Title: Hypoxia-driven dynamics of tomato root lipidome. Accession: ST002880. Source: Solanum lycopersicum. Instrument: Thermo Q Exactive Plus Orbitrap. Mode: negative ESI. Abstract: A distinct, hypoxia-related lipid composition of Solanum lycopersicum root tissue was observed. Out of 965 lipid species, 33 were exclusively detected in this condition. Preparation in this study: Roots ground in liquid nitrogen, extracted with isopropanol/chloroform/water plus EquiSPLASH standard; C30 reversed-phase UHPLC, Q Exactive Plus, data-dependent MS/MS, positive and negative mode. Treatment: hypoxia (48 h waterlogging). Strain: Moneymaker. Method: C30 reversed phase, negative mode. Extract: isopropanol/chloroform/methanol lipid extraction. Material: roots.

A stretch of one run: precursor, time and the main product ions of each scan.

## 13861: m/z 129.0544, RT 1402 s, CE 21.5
+++ (> 30 %): 129.054, 99.924, 85.028, 70.935. ++ (5–30 %): 101.023, 57.891.

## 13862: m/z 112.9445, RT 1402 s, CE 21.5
+++ (> 30 %): 68.994.

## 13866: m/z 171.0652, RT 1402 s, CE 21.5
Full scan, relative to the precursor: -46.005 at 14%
+++ (> 30 %): 171.065, 127.075. ++ (5–30 %): 127.112, 125.096, 111.080, 109.065, 99.080, 59.012. + (≤ 5 %): 80.887.

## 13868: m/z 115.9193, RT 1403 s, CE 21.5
+++ (> 30 %): 115.919. ++ (5–30 %): 99.924.

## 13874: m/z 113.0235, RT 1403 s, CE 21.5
+++ (> 30 %): 68.994.

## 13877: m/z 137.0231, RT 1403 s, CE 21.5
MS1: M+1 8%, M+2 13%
+++ (> 30 %): 137.023, 93.033. ++ (5–30 %): 130.164, 108.021, 55.017.

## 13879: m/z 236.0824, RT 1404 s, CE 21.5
+++ (> 30 %): 204.940, 178.040, 176.024, 174.008, 91.930. ++ (5–30 %): 236.084, 203.940, 203.900, 190.928, 163.895, 162.891, 161.893, 145.930, 103.919, 83.877.

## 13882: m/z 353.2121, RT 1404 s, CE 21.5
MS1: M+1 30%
+++ (> 30 %): 353.212. + (≤ 5 %): 295.923, 87.054.

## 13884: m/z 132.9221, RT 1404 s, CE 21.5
+++ (> 30 %): 115.919. ++ (5–30 %): 132.922, 100.932. + (≤ 5 %): 116.919.

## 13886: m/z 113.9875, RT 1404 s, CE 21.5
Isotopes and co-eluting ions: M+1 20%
+++ (> 30 %): 69.998, 68.994. ++ (5–30 %): 113.988, 97.930. + (≤ 5 %): 59.049.

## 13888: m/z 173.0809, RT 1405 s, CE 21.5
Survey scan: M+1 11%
+++ (> 30 %): 173.081, 111.080. ++ (5–30 %): 129.878, 129.090, 116.927, 115.919, 99.924. + (≤ 5 %): 129.054, 127.111, 100.932, 59.012.

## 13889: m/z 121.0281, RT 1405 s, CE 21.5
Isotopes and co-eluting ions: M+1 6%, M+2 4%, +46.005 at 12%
+++ (> 30 %): 121.028. ++ (5–30 %): 71.197. + (≤ 5 %): 111.250, 94.028, 91.336, 90.695, 55.227, 52.436.

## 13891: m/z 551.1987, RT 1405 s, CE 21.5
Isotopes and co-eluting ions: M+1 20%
+++ (> 30 %): 112.984. ++ (5–30 %): 68.994.

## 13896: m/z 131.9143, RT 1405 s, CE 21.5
+++ (> 30 %): 115.919. ++ (5–30 %): 100.932, 99.924.

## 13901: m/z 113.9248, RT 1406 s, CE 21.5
+++ (> 30 %): 113.925, 69.998, 68.994. ++ (5–30 %): 97.930. + (≤ 5 %): 59.049, 57.033.

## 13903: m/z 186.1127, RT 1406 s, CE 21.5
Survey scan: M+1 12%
+++ (> 30 %): 186.113, 125.096. ++ (5–30 %): 158.892, 142.896. + (≤ 5 %): 142.095, 139.888, 127.888.

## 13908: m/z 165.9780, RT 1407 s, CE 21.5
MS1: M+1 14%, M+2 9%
+++ (> 30 %): 165.978. + (≤ 5 %): 122.060.

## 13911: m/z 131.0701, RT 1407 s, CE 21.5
+++ (> 30 %): 131.070, 113.925, 99.925, 87.044, 85.064. ++ (5–30 %): 113.023, 104.870, 98.938, 59.012.

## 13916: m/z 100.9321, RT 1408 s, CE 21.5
+++ (> 30 %): 100.932. + (≤ 5 %): 94.018, 55.947.

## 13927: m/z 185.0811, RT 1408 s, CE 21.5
+++ (> 30 %): 185.081, 156.893, 141.091, 140.899, 125.096, 69.938. ++ (5–30 %): 167.071, 141.904, 138.889, 123.081, 98.023, 97.064, 69.934, 53.013.

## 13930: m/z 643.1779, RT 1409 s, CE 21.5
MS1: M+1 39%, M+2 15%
+++ (> 30 %): 158.974, 115.919. ++ (5–30 %): 265.144, 191.191, 130.138, 100.932, 94.096. + (≤ 5 %): 230.264, 157.837.

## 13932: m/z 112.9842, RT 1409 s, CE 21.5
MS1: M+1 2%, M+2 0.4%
+++ (> 30 %): 68.994. ++ (5–30 %): 112.984. + (≤ 5 %): 69.485.

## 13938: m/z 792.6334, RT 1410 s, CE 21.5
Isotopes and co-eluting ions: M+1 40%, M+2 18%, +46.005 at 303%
+++ (> 30 %): 112.984. ++ (5–30 %): 68.994.

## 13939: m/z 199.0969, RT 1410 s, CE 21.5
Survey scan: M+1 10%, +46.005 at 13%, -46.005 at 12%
+++ (> 30 %): 199.097, 156.894, 155.106. ++ (5–30 %): 166.890, 155.892, 155.071, 137.096, 110.942, 96.925, 71.007, 71.003, 50.020.

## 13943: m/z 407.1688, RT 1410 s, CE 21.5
+++ (> 30 %): 112.984. ++ (5–30 %): 288.985, 204.239, 119.970, 85.948, 65.895.

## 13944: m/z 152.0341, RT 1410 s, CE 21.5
+++ (> 30 %): 152.034. ++ (5–30 %): 134.095, 108.044, 92.927, 91.930, 76.053.

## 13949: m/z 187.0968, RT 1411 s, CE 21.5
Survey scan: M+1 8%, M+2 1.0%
+++ (> 30 %): 187.097, 125.096. + (≤ 5 %): 159.893, 158.892, 143.898, 143.106, 143.070, 142.897, 126.099.

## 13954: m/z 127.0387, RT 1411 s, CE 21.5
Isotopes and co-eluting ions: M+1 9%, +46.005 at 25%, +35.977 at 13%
+++ (> 30 %): 127.039, 83.049. ++ (5–30 %): 99.007, 62.884.

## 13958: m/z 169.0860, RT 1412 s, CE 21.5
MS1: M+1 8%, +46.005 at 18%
+++ (> 30 %): 169.086, 125.096. ++ (5–30 %): 125.059, 97.064, 71.049.

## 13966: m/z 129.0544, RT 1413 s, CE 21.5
+++ (> 30 %): 101.023, 85.028. ++ (5–30 %): 129.055, 127.061, 93.924.

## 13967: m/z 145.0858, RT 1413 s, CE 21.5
+++ (> 30 %): 145.086, 115.919, 101.059, 100.932, 83.049. ++ (5–30 %): 99.080, 84.111, 62.004.

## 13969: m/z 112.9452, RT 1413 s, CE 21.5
+++ (> 30 %): 68.994.

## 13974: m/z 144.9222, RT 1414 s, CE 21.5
+++ (> 30 %): 115.919, 101.059, 100.932, 99.080, 83.049. ++ (5–30 %): 121.998.

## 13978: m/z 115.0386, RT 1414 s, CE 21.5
+++ (> 30 %): 99.924, 68.994. ++ (5–30 %): 115.039, 86.112, 68.991.

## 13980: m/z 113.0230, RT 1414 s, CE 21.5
+++ (> 30 %): 68.994.

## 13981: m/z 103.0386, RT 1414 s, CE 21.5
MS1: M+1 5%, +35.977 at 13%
+++ (> 30 %): 103.039, 57.033. ++ (5–30 %): 59.049, 59.012.

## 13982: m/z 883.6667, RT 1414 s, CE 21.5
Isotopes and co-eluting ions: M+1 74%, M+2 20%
+++ (> 30 %): 663.751, 636.465, 621.157, 576.398, 273.699, 225.801, 211.891, 114.065, 105.136.

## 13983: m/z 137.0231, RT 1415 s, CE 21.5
+++ (> 30 %): 137.023, 93.033, 70.178. ++ (5–30 %): 89.542, 83.595, 79.486, 72.209, 65.796.

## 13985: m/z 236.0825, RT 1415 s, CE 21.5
+++ (> 30 %): 178.040, 176.024. ++ (5–30 %): 236.082, 174.008, 145.929, 136.025, 103.919, 91.930, 87.923.

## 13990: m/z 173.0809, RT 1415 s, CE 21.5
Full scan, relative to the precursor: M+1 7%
+++ (> 30 %): 173.081, 111.080. ++ (5–30 %): 70.917, 70.913. + (≤ 5 %): 145.086, 129.091, 129.054, 59.012, 53.014.

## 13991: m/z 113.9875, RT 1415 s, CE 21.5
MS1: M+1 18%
+++ (> 30 %): 69.998, 68.994. ++ (5–30 %): 113.988. + (≤ 5 %): 103.883.

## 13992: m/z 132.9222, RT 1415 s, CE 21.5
+++ (> 30 %): 115.919. ++ (5–30 %): 132.922, 70.789, 70.785, 59.397. + (≤ 5 %): 104.619, 104.515, 54.394.

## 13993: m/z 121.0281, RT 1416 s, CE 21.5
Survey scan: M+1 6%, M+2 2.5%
+++ (> 30 %): 121.028. ++ (5–30 %): 97.269. + (≤ 5 %): 98.984, 94.028, 92.317, 67.788, 63.268, 50.351.

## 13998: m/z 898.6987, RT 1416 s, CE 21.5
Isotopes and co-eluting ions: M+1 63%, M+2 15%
+++ (> 30 %): 852.692. ++ (5–30 %): 690.636, 672.625, 179.055, 119.034, 89.023, 71.012, 70.002, 69.998. + (≤ 5 %): 760.867, 215.850, 113.023, 101.023.

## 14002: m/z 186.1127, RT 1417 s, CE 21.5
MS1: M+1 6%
+++ (> 30 %): 186.113, 125.096. ++ (5–30 %): 71.053. + (≤ 5 %): 142.095.

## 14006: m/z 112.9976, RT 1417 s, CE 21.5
+++ (> 30 %): 68.994.

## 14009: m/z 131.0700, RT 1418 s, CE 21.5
+++ (> 30 %): 131.070, 87.043, 85.064. ++ (5–30 %): 110.949, 59.012.

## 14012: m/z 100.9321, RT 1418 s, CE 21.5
+++ (> 30 %): 100.932, 99.924. ++ (5–30 %): 101.023, 100.966, 100.945, 100.925.

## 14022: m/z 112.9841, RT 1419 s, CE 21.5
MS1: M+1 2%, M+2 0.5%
+++ (> 30 %): 68.994. ++ (5–30 %): 112.984.

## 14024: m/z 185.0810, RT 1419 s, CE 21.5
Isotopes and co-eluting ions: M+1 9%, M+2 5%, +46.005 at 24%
+++ (> 30 %): 185.081, 141.091. ++ (5–30 %): 156.894, 140.899, 138.889, 125.096, 123.080, 88.093, 60.083.

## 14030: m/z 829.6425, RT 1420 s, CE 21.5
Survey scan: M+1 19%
+++ (> 30 %): 829.643, 281.239, 280.236, 279.233. ++ (5–30 %): 370.370, 369.364, 368.361, 367.359, 282.242. + (≤ 5 %): 712.272, 584.682, 566.411, 477.148, 279.264.

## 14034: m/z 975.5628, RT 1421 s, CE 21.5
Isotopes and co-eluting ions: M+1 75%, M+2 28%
+++ (> 30 %): 883.554, 667.328, 623.337, 579.202. ++ (5–30 %): 975.558, 639.333, 621.327, 565.402, 564.396, 564.298, 535.218, 288.977, 270.966, 214.048. + (≤ 5 %): 325.663, 217.999, 182.222, 71.959.

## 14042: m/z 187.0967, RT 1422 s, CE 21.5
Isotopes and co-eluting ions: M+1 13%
+++ (> 30 %): 187.097, 125.096. + (≤ 5 %): 169.086, 143.070, 126.099, 59.012.

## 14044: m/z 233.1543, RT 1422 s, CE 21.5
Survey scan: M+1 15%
+++ (> 30 %): 233.154. ++ (5–30 %): 70.072. + (≤ 5 %): 159.065, 155.952, 97.894, 97.064, 83.048, 70.076.

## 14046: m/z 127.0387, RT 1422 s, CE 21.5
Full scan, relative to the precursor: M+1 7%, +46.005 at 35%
+++ (> 30 %): 83.049, 70.430. ++ (5–30 %): 127.039, 102.708, 88.205, 71.802.

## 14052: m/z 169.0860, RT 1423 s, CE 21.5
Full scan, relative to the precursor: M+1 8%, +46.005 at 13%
+++ (> 30 %): 169.086, 125.096. ++ (5–30 %): 125.059, 97.064, 71.049. + (≤ 5 %): 123.080, 85.101.

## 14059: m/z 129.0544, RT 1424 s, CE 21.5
+++ (> 30 %): 129.054, 101.023, 85.028. ++ (5–30 %): 88.950.

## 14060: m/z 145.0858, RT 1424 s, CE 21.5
+++ (> 30 %): 115.919, 101.059, 100.932, 83.049. ++ (5–30 %): 145.086, 116.920, 99.924, 99.080. + (≤ 5 %): 127.038, 116.912, 105.855, 101.932, 63.896.

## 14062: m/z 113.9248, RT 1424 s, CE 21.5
+++ (> 30 %): 113.925, 69.998, 68.994. ++ (5–30 %): 70.937, 70.933. + (≤ 5 %): 97.930.

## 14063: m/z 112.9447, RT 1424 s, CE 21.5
+++ (> 30 %): 68.994.

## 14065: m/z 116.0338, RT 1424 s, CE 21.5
+++ (> 30 %): 99.924. ++ (5–30 %): 116.034, 73.028, 70.895. + (≤ 5 %): 98.023.

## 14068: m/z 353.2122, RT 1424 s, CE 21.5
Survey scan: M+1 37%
+++ (> 30 %): 353.212. + (≤ 5 %): 324.981.

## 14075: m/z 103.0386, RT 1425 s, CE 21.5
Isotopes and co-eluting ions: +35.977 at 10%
+++ (> 30 %): 103.039, 57.033. ++ (5–30 %): 59.049, 59.012.
